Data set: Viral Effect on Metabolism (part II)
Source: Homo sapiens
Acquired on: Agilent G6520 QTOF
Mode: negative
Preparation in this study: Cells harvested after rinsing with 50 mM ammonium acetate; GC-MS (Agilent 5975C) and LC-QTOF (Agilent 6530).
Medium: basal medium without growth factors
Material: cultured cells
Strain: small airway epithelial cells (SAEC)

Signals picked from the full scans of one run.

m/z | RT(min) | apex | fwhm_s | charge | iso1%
298.258 | 3.97 | 4.5e3 | 6 | - | -
241.228 | 3.99 | 1.1e4 | 6 | 1 | 17
285.057 | 3.99 | 3.6e3 | 6 | - | -
175.053 | 4.00 | 1.5e5 | 6 | - | -
296.146 | 4.00 | 1.2e4 | 6 | 1 | 19
154.957 | 4.00 | 4.4e3 | 6 | - | -
405.117 | 4.00 | 4.3e3 | 5 | - | -
342.128 | 4.02 | 8.1e4 | 6 | - | -
177.052 | 4.02 | 7.7e3 | 6 | - | -
253.084 | 4.02 | 4.8e3 | 6 | - | -
269.159 | 4.02 | 3.8e3 | 6 | - | -
341.120 | 4.04 | 6.0e5 | 6 | - | -
193.064 | 4.04 | 1.2e4 | 6 | 1 | 19
172.968 | 4.04 | 7.1e3 | 6 | - | -
247.056 | 4.04 | 6.3e3 | 6 | - | -
234.042 | 4.10 | 4.7e3 | 29 | - | -
227.202 | 4.12 | 3.6e4 | 10 | 1 | 16
343.157 | 4.12 | 1.1e4 | 7 | - | -
177.042 | 4.12 | 7.0e3 | 232 | - | -
117.075 | 4.14 | 1.1e5 | 28 | - | -
328.143 | 4.14 | 4.4e4 | 26 | 1 | 19
613.221 | 4.14 | 3.6e3 | 28 | - | -
342.113 | 4.15 | 8.2e4 | 7 | - | -
255.132 | 4.15 | 4.0e4 | 27 | 1 | 13
156.064 | 4.15 | 9.0e3 | 31 | - | -
314.104 | 4.17 | 3.5e3 | 28 | 1 | 30
271.104 | 4.19 | 1.4e4 | 27 | - | -
269.213 | 4.19 | 1.1e4 | 18 | 1 | 23
310.133 | 4.19 | 5.0e3 | 28 | - | -
225.185 | 4.19 | 3.4e3 | 14 | - | -
401.058 | 4.19 | 3.4e3 | 6 | - | -
472.183 | 4.20 | 4.2e3 | 24 | - | -
502.151 | 4.20 | 3.8e3 | 32 | - | -
323.257 | 4.20 | 3.3e3 | 12 | - | -
193.054 | 4.25 | 1.2e4 | 270 | - | -
208.071 | 4.25 | 1.2e4 | 260 | - | -
496.142 | 4.25 | 7.7e3 | 32 | - | -
481.252 | 4.25 | 3.3e3 | 11 | - | -
116.072 | 4.27 | 1.9e6 | 28 | - | -
480.168 | 4.27 | 2.9e4 | 32 | - | -
118.077 | 4.27 | 1.1e4 | 28 | - | -
597.247 | 4.27 | 1.0e4 | 28 | - | -
336.250 | 4.27 | 4.7e3 | 25 | - | -
378.088 | 4.29 | 2.7e4 | 46 | - | -
176.045 | 4.30 | 1.7e4 | 250 | - | -
299.259 | 4.30 | 1.1e4 | 15 | 1 | 25
380.084 | 4.32 | 1.0e4 | 47 | - | -
458.187 | 4.35 | 3.7e5 | 29 | 1 | 19
377.085 | 4.35 | 2.0e5 | 46 | - | -
211.064 | 4.37 | 3.3e3 | 116 | - | -
381.082 | 4.37 | 3.3e3 | 48 | - | -
379.081 | 4.39 | 7.2e4 | 46 | - | -
838.260 | 4.40 | 4.8e3 | 42 | 1 | 35
822.285 | 4.42 | 1.4e4 | 42 | 1 | 37
598.251 | 4.42 | 3.1e3 | 34 | - | -
481.172 | 4.44 | 6.8e3 | 31 | 1 | 25
199.170 | 4.45 | 9.7e3 | 16 | 1 | 16
207.069 | 4.49 | 8.7e4 | 261 | - | -
244.137 | 4.49 | 9.5e3 | 12 | 1 | 19
198.075 | 4.52 | 7.2e3 | 36 | 1 | 12
586.252 | 4.55 | 4.4e3 | 13 | 1 | 28
705.991 | 4.59 | 6.7e3 | 1252 | 1 | 11
341.109 | 4.62 | 9.0e5 | 44 | 1 | 13
683.224 | 4.62 | 2.8e5 | 26 | 1 | 26
404.103 | 4.62 | 3.8e4 | 47 | 1 | 15
705.205 | 4.64 | 4.7e4 | 24 | 1 | 29
721.180 | 4.64 | 1.2e4 | 25 | 1 | 31
741.182 | 4.64 | 6.2e3 | 38 | 1 | 30
89.025 | 4.64 | 6.1e3 | 43 | - | -
401.129 | 4.65 | 7.5e4 | 22 | 1 | 17
456.171 | 4.65 | 9.8e3 | 21 | 1 | 22
185.154 | 4.65 | 3.2e3 | 17 | - | -
727.187 | 4.67 | 4.8e3 | 29 | 1 | 37
1069.305 | 4.67 | 4.4e3 | 22 | - | -
423.109 | 4.69 | 7.7e3 | 17 | 1 | 16
364.093 | 4.69 | 5.9e3 | 48 | - | -
239.077 | 4.69 | 4.7e3 | 31 | - | -
179.056 | 4.72 | 2.4e4 | 49 | - | -
363.090 | 4.74 | 3.8e4 | 48 | - | -
399.069 | 4.74 | 5.0e3 | 50 | - | -
171.139 | 4.75 | 1.2e4 | 17 | 1 | 16
401.055 | 4.75 | 4.4e3 | 9 | - | -
385.073 | 4.75 | 4.3e3 | 35 | - | -
253.122 | 4.84 | 1.3e4 | 14 | - | -
114.056 | 4.85 | 3.4e4 | 35 | - | -
175.043 | 4.90 | 1.4e5 | 249 | - | -
253.074 | 4.92 | 4.9e3 | 284 | - | -
248.972 | 4.95 | 1.7e4 | 316 | 1 | 6
157.123 | 4.97 | 4.5e4 | 16 | 1 | 11
249.030 | 4.97 | 6.2e3 | 20 | - | -
164.071 | 5.00 | 3.0e4 | 17 | 1 | 13
271.084 | 5.00 | 3.7e3 | 264 | 1 | 20
1151.705 | 5.02 | 1.2e4 | 17 | 1 | 65
285.100 | 5.09 | 1.7e4 | 300 | - | -
138.019 | 5.09 | 9.4e3 | 12 | - | -
203.082 | 5.12 | 8.3e4 | 19 | 1 | 13
415.153 | 5.12 | 4.4e3 | 18 | 1 | 33
129.056 | 5.14 | 1.2e4 | 23 | 1 | 10
225.070 | 5.14 | 8.5e3 | 23 | - | -
599.319 | 5.14 | 7.3e3 | 21 | - | -
253.020 | 5.17 | 3.4e3 | 180 | - | -
241.038 | 5.17 | 3.3e3 | 21 | - | -
282.084 | 5.19 | 9.7e3 | 29 | - | -
148.044 | 5.20 | 1.5e4 | 22 | - | -
143.108 | 5.27 | 6.2e3 | 32 | - | -
597.303 | 5.34 | 3.4e3 | 27 | 1 | 39
325.021 | 5.34 | 3.1e3 | 58 | - | -
187.133 | 5.35 | 4.8e3 | 38 | - | -
154.947 | 5.40 | 6.5e3 | 176 | - | -
249.028 | 5.42 | 7.1e3 | 37 | - | -
814.557 | 5.47 | 7.2e3 | 20 | 1 | 52
812.542 | 5.50 | 9.8e3 | 20 | 1 | 49
810.525 | 5.55 | 5.9e3 | 24 | 1 | 51
230.988 | 5.59 | 4.2e3 | 265 | - | -
788.542 | 5.64 | 4.1e4 | 23 | 1 | 45
786.527 | 5.72 | 2.9e4 | 24 | 1 | 47
784.511 | 5.74 | 4.3e3 | 26 | 1 | 48
129.090 | 5.74 | 3.7e3 | 43 | - | -
61.989 | 5.87 | 5.2e3 | 45 | - | -
760.511 | 5.89 | 3.2e4 | 25 | 1 | 45
135.031 | 5.90 | 1.7e4 | 26 | 1 | 10
758.496 | 5.94 | 1.1e4 | 25 | 1 | 49
157.013 | 5.95 | 3.5e3 | 29 | - | -
732.480 | 6.14 | 4.6e3 | 27 | 1 | 46
285.045 | 6.30 | 4.6e3 | 217 | - | -
172.958 | 6.32 | 1.1e4 | 182 | - | -
233.045 | 6.34 | 9.9e3 | 167 | - | -
164.035 | 6.47 | 5.1e3 | 27 | - | -
267.073 | 6.55 | 3.4e4 | 36 | - | -
289.060 | 6.57 | 5.0e3 | 36 | - | -
325.023 | 6.60 | 3.4e3 | 67 | - | -
268.076 | 6.67 | 5.1e3 | 34 | - | -
274.054 | 6.82 | 3.7e3 | 172 | - | -
202.052 | 7.14 | 3.6e3 | 56 | 1 | 19
180.066 | 7.15 | 1.0e4 | 41 | 1 | 15
247.048 | 7.17 | 1.4e4 | 174 | - | -
249.029 | 7.37 | 7.8e3 | 116 | - | -
118.051 | 7.47 | 9.3e3 | 57 | - | -
286.102 | 7.64 | 4.8e3 | 103 | - | -
343.093 | 7.65 | 7.2e3 | 48 | - | -
358.134 | 7.80 | 3.4e3 | 41 | - | -
183.017 | 7.85 | 8.9e3 | 47 | - | -
145.062 | 7.87 | 6.3e5 | 58 | 1 | 6
313.112 | 7.89 | 8.2e4 | 40 | - | -
329.086 | 7.89 | 2.2e4 | 39 | - | -
357.132 | 7.89 | 1.5e4 | 42 | - | -
121.029 | 7.89 | 6.3e3 | 54 | - | -
109.041 | 7.90 | 5.6e3 | 56 | 1 | 12
127.051 | 7.92 | 5.6e4 | 56 | - | -
280.984 | 7.92 | 3.4e3 | 272 | - | -
497.136 | 7.95 | 6.3e3 | 35 | - | -
128.037 | 7.97 | 1.8e4 | 57 | - | -
351.071 | 8.04 | 4.3e3 | 41 | 1 | 19
167.043 | 8.07 | 3.4e4 | 51 | - | -
314.115 | 8.09 | 1.2e4 | 38 | 1 | 21
481.162 | 8.09 | 1.2e4 | 34 | - | -
335.094 | 8.09 | 9.1e3 | 41 | 1 | 13
387.044 | 8.27 | 3.8e3 | 20 | - | -
371.070 | 8.29 | 7.8e3 | 23 | - | -
227.065 | 8.32 | 5.8e3 | 60 | - | -
373.068 | 8.32 | 3.2e3 | 18 | - | -
218.994 | 8.35 | 4.3e3 | 27 | - | -
203.020 | 8.40 | 3.7e4 | 28 | 1 | 7
205.018 | 8.45 | 1.2e4 | 30 | - | -
260.979 | 8.50 | 4.4e3 | 27 | - | -
274.051 | 8.74 | 6.0e3 | 62 | - | -
345.089 | 8.75 | 3.7e3 | 64 | - | -
195.810 | 8.77 | 4.4e3 | 60 | - | -
197.807 | 8.80 | 5.2e3 | 58 | - | -
247.041 | 8.84 | 3.9e4 | 71 | 1 | 13
221.012 | 8.84 | 5.6e3 | 38 | - | -
249.037 | 8.92 | 1.7e4 | 71 | - | -
214.024 | 8.97 | 3.8e3 | 12 | - | -
268.800 | 9.00 | 6.0e3 | 24 | - | -
419.085 | 9.00 | 5.0e3 | 71 | - | -
152.883 | 9.00 | 4.0e3 | 29 | - | -
94.925 | 9.02 | 4.5e3 | 40 | - | -
150.886 | 9.02 | 3.3e3 | 31 | - | -
270.975 | 9.04 | 4.6e3 | 29 | - | -
405.070 | 9.04 | 4.3e3 | 70 | 1 | 31
270.797 | 9.04 | 4.3e3 | 23 | - | -
266.803 | 9.04 | 3.9e3 | 24 | - | -
92.928 | 9.05 | 6.9e3 | 38 | - | -
288.986 | 9.07 | 3.2e3 | 31 | 1 | 21
154.062 | 9.09 | 9.4e4 | 43 | 1 | 8
212.020 | 9.09 | 1.1e4 | 31 | - | -
261.056 | 9.12 | 1.2e4 | 69 | 1 | 16
309.081 | 9.12 | 4.9e3 | 75 | - | -
160.842 | 9.17 | 4.1e3 | 72 | - | -
162.839 | 9.17 | 4.0e3 | 71 | - | -
528.879 | 9.17 | 3.4e3 | 15 | - | -
470.921 | 9.19 | 8.1e3 | 38 | 1 | 12
468.924 | 9.19 | 6.5e3 | 17 | 1 | 12
412.963 | 9.20 | 1.2e4 | 37 | - | -
414.961 | 9.22 | 4.5e3 | 37 | - | -
410.966 | 9.24 | 1.1e4 | 37 | - | -
414.141 | 9.25 | 4.8e3 | 22 | 1 | 31
131.046 | 9.34 | 6.5e3 | 49 | - | -
392.159 | 9.35 | 1.2e4 | 28 | 1 | 21
773.225 | 9.45 | 5.2e3 | 64 | - | -
311.024 | 9.47 | 6.1e3 | 36 | - | -
513.144 | 9.50 | 1.2e4 | 65 | 1 | 25
354.011 | 9.50 | 3.3e3 | 37 | - | -
497.171 | 9.52 | 5.3e5 | 64 | 1 | 20
218.103 | 9.52 | 3.5e3 | 20 | - | -
295.050 | 9.54 | 2.4e5 | 34 | - | -
555.129 | 9.54 | 5.2e4 | 34 | - | -
299.046 | 9.54 | 6.1e3 | 30 | - | -
571.103 | 9.54 | 4.2e3 | 35 | - | -
955.972 | 9.55 | 1.5e4 | 41 | 1 | 18
649.300 | 9.57 | 8.8e3 | 53 | 1 | 31
816.213 | 9.57 | 8.3e3 | 34 | - | -
616.087 | 9.57 | 3.9e3 | 33 | - | -
297.047 | 9.59 | 8.9e4 | 35 | 1 | 11
296.052 | 9.59 | 2.5e4 | 35 | - | -
353.007 | 9.60 | 2.8e4 | 37 | - | -
613.087 | 9.62 | 2.3e4 | 33 | 1 | 22
355.005 | 9.62 | 2.1e4 | 37 | 1 | 12
173.104 | 9.62 | 1.5e4 | 44 | 1 | 11
556.132 | 9.62 | 1.1e4 | 35 | - | -
673.043 | 9.62 | 9.6e3 | 35 | 1 | 27
873.169 | 9.62 | 9.1e3 | 32 | - | -
411.201 | 9.62 | 5.9e3 | 43 | 1 | 21
731.002 | 9.62 | 4.2e3 | 35 | 1 | 31
131.082 | 9.62 | 3.6e3 | 81 | - | -
557.126 | 9.64 | 2.4e4 | 34 | 1 | 22
617.082 | 9.64 | 4.8e3 | 35 | 1 | 23
931.129 | 9.64 | 4.2e3 | 33 | 1 | 38
817.208 | 9.65 | 1.4e4 | 33 | 1 | 30
116.972 | 9.65 | 3.5e3 | 50 | - | -
187.042 | 9.67 | 1.1e5 | 18 | 1 | 7
186.045 | 9.67 | 2.5e4 | 21 | - | -
671.046 | 9.67 | 8.1e3 | 36 | - | -
115.021 | 9.67 | 6.8e3 | 67 | - | -
221.013 | 9.67 | 4.0e3 | 14 | - | -
815.210 | 9.69 | 2.7e4 | 33 | - | -
875.166 | 9.69 | 8.0e3 | 33 | 1 | 33
146.983 | 9.69 | 5.9e3 | 20 | - | -
1076.294 | 9.69 | 3.9e3 | 33 | - | -
1133.251 | 9.70 | 3.9e3 | 33 | 1 | 51
1077.289 | 9.72 | 5.6e3 | 33 | 1 | 36
374.989 | 9.72 | 3.7e3 | 22 | - | -
317.031 | 9.74 | 1.3e4 | 37 | 1 | 13
1075.291 | 9.74 | 8.0e3 | 33 | - | -
89.025 | 9.74 | 5.2e3 | 27 | - | -
201.037 | 9.74 | 5.1e3 | 12 | - | -
1010.027 | 9.74 | 4.9e3 | 48 | 1 | 35
407.063 | 9.74 | 4.2e3 | 11 | - | -
349.104 | 9.77 | 2.7e4 | 12 | 1 | 16
171.027 | 9.77 | 1.0e4 | 18 | - | -
577.111 | 9.79 | 6.7e3 | 16 | 1 | 25
609.183 | 9.79 | 4.4e3 | 11 | 1 | 26
371.086 | 9.80 | 8.8e3 | 10 | 1 | 17
837.191 | 9.82 | 3.7e3 | 15 | 1 | 29
433.183 | 9.90 | 5.6e3 | 39 | 1 | 23
478.188 | 10.09 | 5.4e3 | 64 | - | -
402.099 | 10.09 | 4.4e3 | 38 | - | -
335.067 | 10.10 | 3.6e3 | 40 | - | -
757.251 | 10.12 | 9.0e4 | 62 | - | -
996.353 | 10.14 | 3.5e3 | 43 | 1 | 83
237.091 | 10.15 | 3.1e6 | 64 | 1 | 10
319.094 | 10.15 | 1.3e5 | 39 | 1 | 12
580.175 | 10.15 | 4.3e3 | 33 | - | -
1033.306 | 10.15 | 4.0e3 | 61 | - | -
475.189 | 10.17 | 2.2e5 | 62 | 1 | 22
1017.333 | 10.17 | 4.7e4 | 57 | 1 | 43
758.254 | 10.17 | 2.7e4 | 63 | 1 | 64
401.096 | 10.17 | 2.4e4 | 39 | - | -
601.155 | 10.17 | 8.2e3 | 33 | - | -
521.151 | 10.17 | 6.9e3 | 36 | 1 | 22
136.007 | 10.17 | 5.5e3 | 42 | - | -
411.058 | 10.17 | 3.6e3 | 45 | - | -
1039.314 | 10.19 | 9.5e3 | 31 | 1 | 42
995.350 | 10.19 | 7.9e3 | 57 | - | -
337.051 | 10.19 | 4.3e3 | 42 | - | -
839.248 | 10.19 | 3.2e3 | 25 | - | -
579.172 | 10.22 | 1.5e4 | 33 | - | -
519.153 | 10.24 | 5.4e4 | 37 | 1 | 21
779.233 | 10.24 | 2.1e4 | 33 | 1 | 34
388.115 | 10.25 | 2.1e4 | 43 | 1 | 19
321.092 | 10.25 | 8.2e3 | 38 | - | -
483.098 | 10.25 | 5.9e3 | 39 | 1 | 22
1123.297 | 10.25 | 5.2e3 | 32 | 1 | 45
661.173 | 10.25 | 4.2e3 | 32 | - | -
275.048 | 10.25 | 3.5e3 | 47 | - | -
1145.279 | 10.25 | 3.3e3 | 33 | 1 | 51
535.127 | 10.25 | 3.1e3 | 38 | - | -
259.073 | 10.27 | 1.4e5 | 42 | 1 | 11
235.076 | 10.27 | 7.7e3 | 44 | - | -
603.136 | 10.29 | 1.0e4 | 35 | 1 | 22
863.216 | 10.29 | 1.0e4 | 34 | 1 | 35
423.077 | 10.29 | 9.3e3 | 39 | 1 | 21
885.197 | 10.29 | 6.5e3 | 34 | 1 | 36
648.193 | 10.29 | 5.4e3 | 40 | 1 | 32
505.080 | 10.29 | 3.1e3 | 37 | - | -
541.135 | 10.30 | 1.5e4 | 36 | 1 | 23
341.076 | 10.32 | 3.2e4 | 40 | 1 | 13
685.139 | 10.32 | 4.3e3 | 34 | 1 | 38
449.161 | 10.34 | 2.2e4 | 45 | - | -
257.054 | 10.34 | 1.1e4 | 54 | - | -
907.180 | 10.34 | 4.1e3 | 26 | - | -
625.116 | 10.35 | 1.3e4 | 35 | 1 | 22
381.066 | 10.35 | 7.0e3 | 35 | 1 | 16
670.177 | 10.35 | 3.2e3 | 38 | - | -
299.065 | 10.37 | 2.1e4 | 41 | 1 | 11
647.098 | 10.37 | 7.6e3 | 17 | 1 | 29
507.062 | 10.37 | 4.1e3 | 37 | - | -
731.082 | 10.37 | 3.6e3 | 13 | 1 | 28
365.036 | 10.39 | 2.2e4 | 20 | 1 | 13
447.039 | 10.39 | 6.2e3 | 17 | - | -
450.163 | 10.39 | 5.5e3 | 45 | - | -
410.097 | 10.40 | 5.4e3 | 41 | - | -
425.060 | 10.40 | 4.0e3 | 38 | 1 | 28
753.064 | 10.40 | 3.4e3 | 14 | 1 | 28
405.029 | 10.42 | 1.1e4 | 18 | 1 | 12
471.000 | 10.42 | 8.2e3 | 19 | - | -
432.080 | 10.42 | 4.9e3 | 16 | 1 | 23
547.211 | 10.44 | 3.2e3 | 49 | - | -
128.035 | 10.45 | 1.6e5 | 51 | 1 | 7
510.993 | 10.45 | 5.3e3 | 19 | - | -
576.964 | 10.45 | 4.3e3 | 18 | - | -
210.038 | 10.47 | 5.4e3 | 31 | - | -
150.017 | 10.49 | 1.3e4 | 20 | 1 | 10
142.020 | 10.49 | 5.9e3 | 94 | - | -
232.020 | 10.49 | 3.5e3 | 21 | - | -
361.946 | 10.50 | 3.2e3 | 13 | - | -
223.019 | 10.52 | 5.7e3 | 68 | - | -
255.981 | 10.52 | 4.6e3 | 17 | - | -
340.106 | 10.54 | 1.1e4 | 18 | - | -
59.015 | 10.57 | 2.8e4 | 143 | 1 | 3
410.986 | 10.57 | 4.1e3 | 36 | - | -
368.975 | 10.57 | 4.0e3 | 42 | - | -
141.017 | 10.59 | 1.1e5 | 120 | - | -
328.983 | 10.60 | 8.4e3 | 47 | - | -
352.944 | 10.60 | 5.1e3 | 37 | 1 | 20
246.980 | 10.62 | 1.5e4 | 56 | - | -
305.022 | 10.62 | 4.9e3 | 41 | 1 | 16
345.011 | 10.62 | 4.4e3 | 48 | - | -
181.007 | 10.64 | 9.1e3 | 76 | - | -
204.970 | 10.65 | 8.2e3 | 59 | - | -
289.073 | 10.65 | 4.1e3 | 95 | 1 | 20
310.932 | 10.67 | 4.6e3 | 51 | - | -
286.972 | 10.69 | 6.7e3 | 54 | - | -
270.942 | 10.70 | 7.5e3 | 51 | 1 | 11
280.979 | 10.70 | 3.2e3 | 114 | - | -
176.983 | 10.75 | 1.5e4 | 120 | - | -
440.860 | 10.75 | 4.0e3 | 41 | - | -
294.903 | 10.80 | 1.7e4 | 53 | - | -
164.978 | 10.80 | 3.9e3 | 66 | - | -
228.931 | 10.84 | 1.2e4 | 57 | - | -
334.895 | 10.84 | 9.6e3 | 49 | - | -
198.965 | 10.84 | 6.1e3 | 93 | - | -
188.939 | 10.85 | 3.3e4 | 60 | - | -
400.866 | 10.85 | 1.0e4 | 43 | - | -
506.830 | 10.85 | 3.5e3 | 34 | - | -
310.877 | 10.87 | 3.5e3 | 101 | - | -
156.954 | 10.90 | 3.5e3 | 108 | - | -
305.026 | 10.97 | 3.6e3 | 24 | - | -
116.964 | 10.99 | 6.5e3 | 138 | - | -
357.026 | 11.02 | 5.4e3 | 40 | 1 | 15
267.093 | 11.02 | 4.4e3 | 48 | - | -
167.080 | 11.04 | 6.2e3 | 50 | - | -
291.055 | 11.04 | 4.3e3 | 48 | - | -
462.989 | 11.04 | 3.4e3 | 35 | - | -
185.091 | 11.05 | 6.4e3 | 52 | - | -
397.018 | 11.05 | 3.6e3 | 40 | - | -
251.062 | 11.07 | 4.0e3 | 48 | - | -
122.967 | 11.14 | 9.6e3 | 69 | - | -
263.068 | 11.39 | 3.7e3 | 44 | - | -
145.098 | 11.47 | 6.5e4 | 55 | 1 | 9
227.101 | 11.49 | 1.1e4 | 56 | 1 | 12
285.046 | 11.50 | 4.3e3 | 130 | 1 | 20
357.170 | 11.54 | 4.9e3 | 53 | - | -
135.030 | 11.69 | 3.3e3 | 20 | - | -
245.044 | 11.99 | 4.9e3 | 12 | - | -
181.003 | 12.07 | 3.2e3 | 11 | - | -
156.989 | 12.09 | 3.9e3 | 43 | - | -
195.051 | 12.17 | 7.5e3 | 17 | - | -
247.045 | 12.25 | 1.1e4 | 135 | 1 | 13
249.035 | 12.25 | 5.5e3 | 91 | - | -
487.282 | 12.25 | 4.9e3 | 91 | - | -
172.958 | 12.29 | 1.3e4 | 131 | - | -
489.282 | 12.29 | 3.8e3 | 93 | 1 | 45
511.321 | 12.29 | 3.2e3 | 52 | - | -
151.026 | 12.39 | 9.5e3 | 20 | 1 | 11
220.887 | 12.42 | 4.3e3 | 41 | - | -
204.913 | 12.45 | 1.1e4 | 42 | 1 | 4
122.968 | 12.67 | 8.4e3 | 42 | - | -
138.942 | 12.67 | 7.9e3 | 43 | - | -
333.060 | 12.67 | 3.3e3 | 13 | - | -
416.268 | 12.82 | 5.6e3 | 126 | - | -
249.030 | 12.85 | 5.3e3 | 34 | 1 | 16
253.020 | 12.85 | 4.0e3 | 117 | - | -
459.309 | 12.92 | 3.8e3 | 93 | - | -
390.252 | 12.95 | 3.8e3 | 65 | - | -
154.012 | 12.95 | 3.7e3 | 9 | - | -
132.030 | 12.99 | 9.4e3 | 11 | 1 | 11
184.002 | 13.09 | 2.0e4 | 13 | 1 | 7
375.018 | 13.09 | 1.0e4 | 10 | 1 | 16
102.056 | 13.09 | 5.6e3 | 11 | - | -
